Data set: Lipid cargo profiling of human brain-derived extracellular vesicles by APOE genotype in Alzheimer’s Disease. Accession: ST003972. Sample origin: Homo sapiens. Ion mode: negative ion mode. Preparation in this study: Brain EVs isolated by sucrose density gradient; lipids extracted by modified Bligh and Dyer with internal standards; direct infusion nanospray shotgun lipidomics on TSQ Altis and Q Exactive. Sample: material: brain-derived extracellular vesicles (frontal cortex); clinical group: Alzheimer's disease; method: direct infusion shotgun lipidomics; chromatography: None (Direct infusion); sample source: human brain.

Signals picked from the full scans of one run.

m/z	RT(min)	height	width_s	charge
800.546	2.75	2.7e5	8	-
766.540	2.75	2.7e5	4	1
878.605	2.75	2.7e5	12	1
599.501	2.75	2.7e5	5	-
824.547	2.75	2.7e5	12	1
920.652	2.75	2.6e5	11	1
883.536	2.75	2.6e5	6	1
893.624	2.75	2.6e5	12	-
700.530	2.75	2.4e5	5	1
793.601	2.75	2.3e5	12	1
886.609	2.75	2.2e5	12	1
802.562	2.75	2.2e5	6	1
874.656	2.75	2.2e5	13	1
837.549	2.75	2.2e5	6	-
758.535	2.75	2.2e5	8	1
750.546	2.75	2.1e5	12	1
816.533	2.75	2.1e5	11	1
679.508	2.75	2.1e5	12	1
858.661	2.75	2.1e5	10	1
775.550	2.75	2.0e5	11	-
844.564	2.75	2.0e5	4	-
742.541	2.75	1.9e5	11	1
909.551	2.75	1.8e5	4	1
791.543	2.75	1.7e5	4	1
832.552	2.75	1.6e5	11	1
740.502	2.75	1.6e5	5	1
941.807	2.75	1.6e5	4	1
802.525	2.75	1.5e5	7	1
759.519	2.75	1.5e5	11	-
763.554	2.75	1.5e5	12	-
680.576	2.75	1.5e5	5	1
931.521	2.75	1.3e5	7	1
659.551	2.75	1.3e5	6	1
778.578	2.75	1.3e5	6	-
842.594	2.75	1.3e5	7	-
822.530	2.75	1.3e5	6	1
640.348	2.75	1.2e5	8	1
872.676	2.75	1.2e5	5	1
876.626	2.75	1.2e5	12	1
797.567	2.75	1.2e5	3	-
852.507	2.75	1.1e5	5	1
693.472	2.75	1.1e5	8	-
933.537	2.75	1.1e5	4	1
764.524	2.75	1.1e5	3	1
861.663	2.75	1.1e5	5	-
902.607	2.75	1.1e5	13	1
780.570	2.75	1.0e5	5	1
754.539	2.75	1.0e5	5	1
833.520	2.75	9.9e4	11	-
725.478	2.75	9.9e4	8	-
728.562	2.75	9.8e4	9	-
777.566	2.75	9.6e4	5	-
905.658	2.75	9.6e4	10	-
745.504	2.75	9.2e4	8	1
820.515	2.75	9.2e4	8	1
780.535	2.75	9.1e4	5	-
796.515	2.75	8.9e4	4	-
842.629	2.75	8.7e4	4	-
882.514	2.75	8.6e4	6	-
834.531	2.76	1.9e6	8	1
786.531	2.76	1.7e6	11	1
784.552	2.76	3.0e5	11	1
737.538	2.76	2.8e5	12	1
863.567	2.76	2.4e5	12	1
812.547	2.76	2.4e5	10	-
808.551	2.76	1.8e5	8	1
672.272	2.76	1.7e5	6	-
861.551	2.76	1.5e5	11	-
744.557	2.76	1.5e5	7	1
914.641	2.76	1.3e5	5	-
762.567	2.76	1.2e5	12	-
762.523	2.76	1.2e5	5	-
841.581	2.76	1.1e5	8	-
716.525	2.76	1.1e5	6	1
892.535	2.76	9.7e4	12	-
699.480	2.76	9.0e4	8	2
580.326	2.76	9.0e4	6	1
558.284	2.76	8.9e4	6	-
808.528	2.76	8.7e4	4	-
852.578	2.76	8.4e4	10	1
596.358	2.76	8.3e4	8	-
708.439	2.76	8.2e4	8	1
714.501	2.79	9.9e4	13	-
864.653	2.95	1.4e5	6	-
794.548	3.17	5.1e6	4	1
904.620	3.17	1.6e6	4	1
906.636	3.17	1.3e6	4	1
860.640	3.17	9.6e5	4	1
822.580	3.17	7.9e5	4	-
769.536	3.17	7.8e5	4	-
797.549	3.17	7.4e5	4	-
844.645	3.17	7.0e5	4	1
766.573	3.17	6.9e5	4	-
892.620	3.17	6.4e5	4	1
903.644	3.17	6.0e5	4	1
770.529	3.17	5.8e5	4	-
847.647	3.17	5.7e5	4	1
862.655	3.17	5.6e5	6	1
918.636	3.17	5.2e5	4	-
726.546	3.17	4.1e5	4	1
917.660	3.17	3.7e5	4	1
737.538	3.17	3.3e5	4	1
766.540	3.17	3.3e5	4	1
878.605	3.17	3.2e5	4	-
792.533	3.17	3.1e5	4	-
883.536	3.17	3.0e5	4	1
793.601	3.17	2.9e5	4	1
933.655	3.17	2.9e5	4	-
886.609	3.17	2.8e5	4	-
840.578	3.17	2.7e5	4	1
821.568	3.17	2.6e5	4	-
874.656	3.17	2.6e5	4	-
700.530	3.17	2.6e5	4	1
816.533	3.17	2.6e5	4	-
888.670	3.17	2.5e5	4	1
750.546	3.17	2.5e5	4	1
858.661	3.17	2.3e5	4	-
679.508	3.17	2.3e5	10	-
684.588	3.17	2.3e5	9	-
849.549	3.17	2.2e5	4	-
763.554	3.17	2.2e5	4	-
861.552	3.17	2.0e5	4	1
744.557	3.17	2.0e5	4	-
844.564	3.17	2.0e5	4	1
941.807	3.17	1.9e5	4	-
740.502	3.17	1.9e5	4	1
629.548	3.17	1.9e5	4	-
774.545	3.17	1.9e5	4	-
768.515	3.17	1.9e5	4	-
759.519	3.17	1.8e5	4	-
921.655	3.17	1.7e5	4	-
673.265	3.17	1.7e5	4	-
727.005	3.17	1.6e5	5	-
801.549	3.17	1.6e5	4	-
902.607	3.17	1.6e5	4	1
791.543	3.17	1.6e5	4	-
864.571	3.17	1.5e5	9	-
696.608	3.17	1.5e5	9	-
776.561	3.17	1.5e5	4	-
716.525	3.17	1.5e5	4	-
806.548	3.17	1.4e5	4	-
852.507	3.17	1.4e5	4	1
762.567	3.17	1.4e5	4	1
844.536	3.17	1.4e5	4	1
866.593	3.17	1.3e5	10	-
813.550	3.17	1.3e5	4	-
865.656	3.17	1.3e5	4	-
778.578	3.17	1.3e5	4	-
914.641	3.17	1.3e5	4	-
803.565	3.17	1.3e5	4	-
900.625	3.17	1.3e5	4	-
680.576	3.17	1.2e5	9	-
876.671	3.17	1.2e5	5	-
892.535	3.17	1.1e5	4	-
725.478	3.17	1.1e5	4	1
780.570	3.17	1.1e5	5	-
762.523	3.17	1.1e5	4	-
728.563	3.17	1.1e5	4	1
820.514	3.17	1.1e5	4	-
932.524	3.17	1.0e5	4	-
930.636	3.17	9.7e4	3	-
757.504	3.17	9.0e4	4	-
596.358	3.17	8.8e4	4	-
658.527	3.17	8.7e4	4	-
826.491	3.17	8.6e4	4	-
762.508	3.17	8.2e4	4	-
858.626	3.18	8.2e4	4	-
572.482	3.19	2.1e5	6	-
864.652	3.19	1.5e5	10	-
825.580	3.19	1.2e5	4	-
861.663	3.19	1.0e5	6	-
659.539	3.19	8.5e4	4	-
738.504	3.24	9.4e4	2	-
724.990	3.24	8.9e4	2	-
786.568	3.28	9.4e4	13	-
854.502	3.28	8.2e4	7	-
790.538	3.29	1.1e5	9	-
826.491	3.29	9.0e4	7	1
848.653	3.31	1.0e5	7	-
910.555	3.31	8.2e4	9	-
802.524	3.36	1.3e5	7	-
738.504	3.36	9.8e4	6	-
867.597	3.36	8.5e4	2	-
812.510	3.57	8.2e4	6	-
888.567	3.60	1.2e5	5	-
910.556	3.60	1.2e5	8	-
804.540	3.60	1.0e5	3	-
867.597	3.60	1.0e5	3	-
748.502	3.60	8.7e4	5	-
934.540	3.60	8.2e4	3	-
739.534	3.67	9.2e4	3	-
887.558	3.68	5.1e5	4	-
861.551	3.68	2.5e5	10	-
932.525	3.68	1.2e5	2	-
905.658	3.68	1.2e5	4	-
915.645	3.68	1.0e5	8	-
798.531	3.68	9.2e4	4	-
878.605	3.75	2.9e5	19	-
883.536	3.75	2.7e5	4	-
862.637	3.75	2.0e5	4	-
744.557	3.75	1.8e5	3	1
931.521	3.75	1.7e5	4	-
774.544	3.75	1.5e5	4	-
875.659	3.75	1.4e5	4	-
794.602	3.75	1.4e5	8	-
848.653	3.75	1.3e5	4	-
834.566	3.75	1.2e5	4	-
933.537	3.75	1.2e5	4	-
764.524	3.75	1.1e5	4	-
701.533	3.75	1.0e5	4	-
814.526	3.75	1.0e5	8	-
792.557	3.75	9.2e4	3	-
777.566	3.75	9.2e4	5	-
890.604	3.75	9.1e4	3	-
850.559	3.75	8.6e4	4	-
880.499	3.75	8.3e4	6	1
766.540	3.76	3.4e5	4	-
742.541	3.76	2.5e5	4	1
941.807	3.76	2.3e5	3	-
727.548	3.76	2.0e5	4	-
791.543	3.76	1.9e5	5	-
798.553	3.76	1.8e5	5	-
825.580	3.76	1.6e5	4	-
790.538	3.76	1.5e5	3	-
728.563	3.76	1.3e5	4	1
809.517	3.76	1.1e5	4	-
797.567	3.76	1.1e5	6	-
853.510	3.76	8.7e4	14	-
846.660	3.80	8.9e4	6	-
684.608	3.81	8.4e4	6	-
873.680	3.81	8.3e4	6	-
